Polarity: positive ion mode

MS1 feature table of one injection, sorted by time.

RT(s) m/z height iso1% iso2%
876 141.960 1.5e1 - -
877 685.117 1.4e1 - -
877 186.981 4.4e1 - -
877 245.885 3.3e1 - -
877 117.962 1.3e1 - -
878 271.093 3.6e1 - -
878 566.567 1.7e1 - -
878 156.990 1.3e1 - -
878 142.991 1.5e1 - -
878 241.890 1.5e1 - -
878 630.597 1.4e1 - -
879 632.601 1.8e1 - -
879 576.545 1.6e1 - -
880 115.964 2.4e1 - -
880 566.556 1.9e1 - -
880 782.254 1.6e1 - -
880 492.459 1.5e1 - -
880 389.139 1.5e1 - -
881 141.982 4.7e1 - -
881 636.298 3.4e1 - -
881 639.133 2.9e1 - -
881 302.980 2.8e1 - -
881 724.373 2.6e1 - -
881 721.371 2.1e1 - -
881 368.618 1.8e1 - -
881 687.120 1.7e1 - -
881 520.482 1.7e1 - -
881 321.195 1.6e1 - -
881 592.584 1.6e1 - -
881 291.611 1.6e1 - -
881 360.115 1.3e1 - -
881 367.619 2.6e1 - -
881 537.192 1.5e1 - -
881 578.196 1.3e1 - -
882 682.360 3.0e1 - -
882 182.962 2.2e1 - -
882 590.570 1.7e1 - -
882 722.387 1.4e1 - -
882 524.512 2.2e1 - -
882 552.550 2.1e1 - -
882 578.557 1.9e1 - -
882 368.126 1.6e1 - -
882 546.507 1.5e1 - -
883 483.269 2.7e1 - -
883 290.608 2.6e1 - -
883 508.486 2.0e1 - -
883 508.258 1.5e1 - -
883 614.569 1.3e1 - -
883 624.649 1.3e1 - -
883 542.196 2.3e1 - -
883 223.995 2.1e1 - -
883 496.485 1.9e1 - -
883 480.443 1.7e1 - -
883 648.634 1.6e1 - -
883 376.315 1.4e1 - -
884 223.990 3.0e1 - -
884 482.465 1.8e1 - -
884 582.588 1.6e1 - -
884 610.622 1.4e1 - -
884 413.282 2.1e1 - -
884 270.598 1.9e1 - -
884 504.449 1.5e1 - -
884 622.637 1.5e1 - -
884 536.191 1.4e1 - -
885 115.962 2.0e1 - -
885 606.591 2.0e1 - -
885 522.504 1.5e1 - -
885 312.261 2.7e1 - -
885 145.955 2.7e1 - -
885 527.228 2.3e1 - -
885 534.491 2.2e1 - -
885 518.470 1.7e1 - -
885 102.127 1.3e1 - -
886 314.276 2.6e1 - -
886 596.614 2.1e1 - -
886 594.603 2.0e1 - -
886 650.661 1.7e1 - -
886 117.962 1.4e1 - -
886 182.965 3.2e1 - -
886 449.264 2.9e1 - -
886 578.188 1.4e1 - -
887 302.976 2.6e1 - -
887 641.111 2.1e1 - -
887 622.628 1.7e1 - -
887 610.608 1.5e1 - -
888 354.337 2.6e1 - -
888 369.268 1.8e1 - -
888 526.532 1.7e1 - -
888 644.613 1.6e1 - -
888 485.290 1.3e1 - -
889 467.272 3.6e1 - -
889 580.575 2.6e1 - -
889 576.546 2.0e1 - -
889 687.133 1.9e1 - -
889 537.191 1.6e1 - -
889 291.609 1.6e1 - -
889 468.447 1.5e1 - -
889 256.918 1.5e1 - -
889 1023.454 1.7e1 - -
889 619.605 1.4e1 - -
890 470.460 1.4e1 - -
890 593.584 1.3e1 - -
890 510.502 2.9e1 - -
891 550.535 2.3e1 - -
891 376.321 2.0e1 - -
891 518.479 1.4e1 - -
891 927.247 1.3e1 - -
891 662.651 1.3e1 - -
891 678.675 1.6e1 - -
891 457.316 1.5e1 - -
891 632.612 1.5e1 - -
892 566.562 3.2e1 - -
892 596.599 2.5e1 - -
892 453.780 1.9e1 - -
892 674.649 1.4e1 - -
892 617.592 1.3e1 - -
892 494.812 1.3e1 - -
892 142.993 3.0e1 - -
892 543.191 2.7e1 - -
892 534.501 2.6e1 - -
892 241.885 1.9e1 - -
892 453.791 1.9e1 - -
892 495.476 1.3e1 - -
893 520.482 2.5e1 - -
893 610.645 1.7e1 - -
893 965.537 1.6e1 - -
893 186.984 4.4e1 - -
893 592.577 2.6e1 - -
893 506.465 2.4e1 - -
893 576.547 2.3e1 - -
893 685.119 2.0e1 - -
893 591.572 1.5e1 - -
893 1023.482 1.4e1 - -
894 449.259 2.8e1 - -
894 582.590 2.4e1 - -
894 578.555 2.2e1 - -
894 144.983 2.1e1 - -
894 648.648 2.0e1 - -
894 987.534 1.9e1 - -
894 482.464 1.8e1 - -
894 554.572 1.8e1 - -
894 504.465 1.4e1 - -
894 302.978 3.5e1 - -
894 608.611 3.1e1 - -
894 593.572 1.8e1 - -
894 265.253 1.6e1 - -
895 639.126 3.6e1 - -
895 538.545 1.9e1 - -
895 614.564 1.8e1 - -
895 595.597 1.7e1 - -
895 579.576 1.5e1 - -
895 647.430 1.5e1 - -
895 630.585 1.3e1 - -
896 536.515 2.1e1 - -
896 529.254 2.1e1 - -
896 672.623 1.6e1 - -
896 551.522 1.3e1 - -
896 508.267 3.1e1 - -
896 715.192 2.3e1 - -
896 987.517 1.4e1 81 -
896 647.621 1.3e1 - -
897 142.989 3.7e1 - -
897 540.550 2.3e1 - -
897 607.181 1.7e1 - -
897 146.983 1.4e1 - -
897 641.117 2.4e1 - -
897 554.562 1.7e1 - -
897 989.514 1.7e1 - -
897 574.528 1.6e1 - -
898 632.612 2.5e1 - -
898 256.922 2.0e1 - -
898 642.487 1.9e1 - -
898 110.018 1.8e1 - -
898 101.966 1.4e1 - -
898 145.955 4.1e1 - -
898 144.985 3.7e1 - -
898 537.186 2.3e1 - -
898 640.125 1.9e1 - -
898 244.888 1.6e1 - -
899 527.238 3.8e1 - -
899 538.529 3.2e1 - -
899 480.456 2.3e1 - -
899 485.285 1.9e1 - -
899 687.121 1.9e1 - -
899 536.192 1.6e1 - -
899 660.657 1.5e1 - -
899 634.629 2.5e1 - -
900 508.480 3.7e1 - -
900 618.597 2.9e1 - -
900 542.197 2.8e1 - -
900 494.469 2.3e1 - -
900 138.983 2.2e1 - -
900 767.446 1.8e1 - -
900 496.491 3.2e1 - -
900 314.281 2.8e1 - -
900 512.513 2.0e1 - -
900 113.517 1.7e1 - -
900 563.524 1.6e1 - -
901 496.481 2.8e1 - -
901 626.567 2.0e1 - -
901 498.506 1.8e1 - -
901 518.464 1.6e1 - -
901 647.630 1.4e1 - -
901 144.981 4.3e1 - -
901 540.539 2.7e1 - -
901 483.271 2.3e1 - -
901 156.992 2.3e1 - -
902 578.572 3.1e1 - -
902 636.641 2.8e1 - -
902 554.558 2.5e1 - -
902 494.476 2.5e1 - -
902 537.517 2.2e1 - -
902 578.187 2.2e1 - -
902 610.627 2.1e1 - -
902 532.486 2.0e1 - -
902 492.454 2.0e1 - -
902 312.263 1.8e1 - -
902 619.599 1.7e1 - -
902 1045.443 1.6e1 - -
902 605.590 1.3e1 - -
902 566.563 4.4e1 - -
902 602.557 2.4e1 - -
902 635.625 1.3e1 - -
903 138.978 3.0e1 - -
903 271.095 2.6e1 - -
903 270.599 1.8e1 - -
903 541.569 1.4e1 - -
903 452.423 1.3e1 - -
903 336.327 5.2e1 - -
903 522.506 3.3e1 - -
903 630.594 2.4e1 - -
903 314.274 2.3e1 - -
903 664.666 1.8e1 - -
903 556.487 1.7e1 - -
903 633.602 1.7e1 - -
904 596.607 2.8e1 - -
904 642.581 1.7e1 - -
904 575.525 1.3e1 - -
904 604.571 3.1e1 - -
904 620.610 3.0e1 - -
904 568.574 2.6e1 - -
904 603.402 2.6e1 - -
904 554.428 2.5e1 - -
904 674.653 2.1e1 - -
904 623.634 1.8e1 - -
904 101.967 1.7e1 - -
904 595.588 1.7e1 - -
905 114.014 3.6e1 - -
905 562.538 3.4e1 - -
905 506.469 3.1e1 - -
905 510.497 3.0e1 - -
905 526.531 2.7e1 - -
905 579.558 2.3e1 - -
905 167.987 1.7e1 - -
905 652.669 1.4e1 - -
905 337.325 1.3e1 - -
905 456.450 1.3e1 - -
905 284.910 4.5e1 - -
905 117.963 2.6e1 - -
905 507.466 2.5e1 - -
905 540.195 2.3e1 - -
905 715.195 1.7e1 - -
906 338.338 1.4e1 - -
906 665.678 1.3e1 - -
906 448.248 3.7e1 - -
906 634.622 2.7e1 - -
906 638.638 2.1e1 56 -
906 678.680 1.9e1 - -
906 271.099 1.7e1 - -
906 685.109 1.4e1 - -
907 608.611 3.5e1 - -
907 508.487 3.1e1 - -
907 527.229 2.8e1 - -
907 532.492 2.1e1 - -
907 137.971 1.3e1 - -
907 550.532 3.5e1 - -
907 620.600 3.0e1 53 -
907 581.577 2.1e1 - -
907 542.554 1.4e1 - -
908 540.542 2.9e1 - -
908 588.544 2.7e1 - -
908 709.097 1.4e1 - -
908 147.961 1.3e1 - -
908 618.594 3.2e1 - -
908 549.523 2.2e1 - -
908 616.589 2.1e1 - -
908 516.352 1.8e1 - -
908 676.685 1.8e1 - -
909 165.992 5.1e1 - -
909 100.962 2.9e1 - -
909 256.915 2.7e1 - -
909 498.500 2.2e1 - -
909 510.396 2.1e1 - -
909 485.291 1.9e1 - -
909 656.609 1.8e1 - -
909 482.466 1.8e1 - -
909 525.514 1.8e1 - -
909 691.460 1.6e1 - -
909 125.973 1.5e1 - -
909 527.534 1.4e1 - -
909 484.477 1.4e1 - -
909 514.523 1.3e1 - -
909 223.990 3.5e1 - -
909 156.991 2.8e1 - -
909 554.432 2.6e1 - -
909 560.520 2.1e1 - -
909 286.908 2.1e1 - -
909 167.990 2.0e1 - -
909 633.614 1.9e1 - -
909 551.532 1.8e1 - -
909 580.216 1.7e1 - -
909 591.564 1.6e1 - -
909 535.507 1.5e1 - -
909 103.958 1.5e1 - -
909 468.455 1.5e1 - -
909 182.195 1.4e1 - -
910 142.991 4.4e1 - -
910 538.531 4.2e1 - -
910 138.981 3.3e1 - -
910 608.601 3.0e1 - -
910 314.283 2.5e1 - -
910 581.584 2.0e1 - -
910 113.516 1.7e1 - -
910 663.654 1.6e1 - -
910 508.483 3.8e1 - -
910 574.526 2.6e1 - -
910 542.205 2.5e1 - -
910 644.608 2.4e1 - -
910 532.486 2.2e1 - -
910 565.549 1.8e1 - -
910 124.968 1.7e1 - -
911 552.544 4.3e1 - -
911 546.504 2.9e1 - -
911 146.985 2.7e1 - -
911 658.621 2.3e1 - -
911 609.610 1.9e1 - -
911 338.334 1.3e1 - -
911 606.590 4.1e1 - -
911 568.580 2.6e1 - -
911 543.206 2.5e1 - -
911 110.018 2.5e1 - -
911 413.279 2.4e1 - -
911 638.652 1.9e1 - -
911 656.599 1.9e1 - -
912 541.202 6.0e1 - -
912 510.497 4.3e1 - -
912 453.783 4.1e1 - -
912 540.549 3.3e1 - -
912 556.586 1.9e1 - -
912 554.563 2.9e1 - -
912 567.558 2.5e1 - -
912 621.617 2.1e1 - -
912 553.541 2.0e1 - -
912 577.542 1.8e1 - -
912 589.535 1.3e1 - -
913 508.276 4.8e1 - -
913 145.955 4.4e1 - -
913 494.461 2.9e1 - -
913 100.959 2.8e1 - -
913 565.555 2.1e1 - -
913 524.521 3.5e1 - -
913 646.621 2.5e1 - -
913 624.642 2.5e1 - -
913 117.963 2.5e1 - -
913 539.530 1.9e1 - -
913 137.966 1.7e1 - -
913 647.440 1.4e1 - -
913 547.500 1.4e1 - -
913 504.461 1.4e1 - -
913 540.192 1.3e1 - -
914 471.325 5.5e1 35 -
914 145.958 5.3e1 - -
914 245.884 4.0e1 - -
914 548.514 3.9e1 - -
914 496.486 3.7e1 - -
914 650.651 3.0e1 - -
914 492.458 1.9e1 - -
914 715.200 1.6e1 - -
914 125.971 1.4e1 - -
914 468.449 1.4e1 - -
914 544.471 1.4e1 - -
914 578.562 4.8e1 - -
914 622.630 3.8e1 - -
914 369.299 2.7e1 - -
914 167.987 2.4e1 - -
914 484.492 2.1e1 - -
914 600.540 2.0e1 - -
914 244.882 1.9e1 - -
914 641.126 1.6e1 - -
915 182.964 6.0e1 - -
915 101.009 4.3e1 - -
915 508.469 2.7e1 - -
915 530.470 1.5e1 - -
915 569.580 1.5e1 - -
915 580.204 1.3e1 - -
915 447.253 5.3e1 - -
915 562.529 4.3e1 - -
915 527.238 3.0e1 - -
915 470.474 1.7e1 - -
916 536.519 4.5e1 50 -
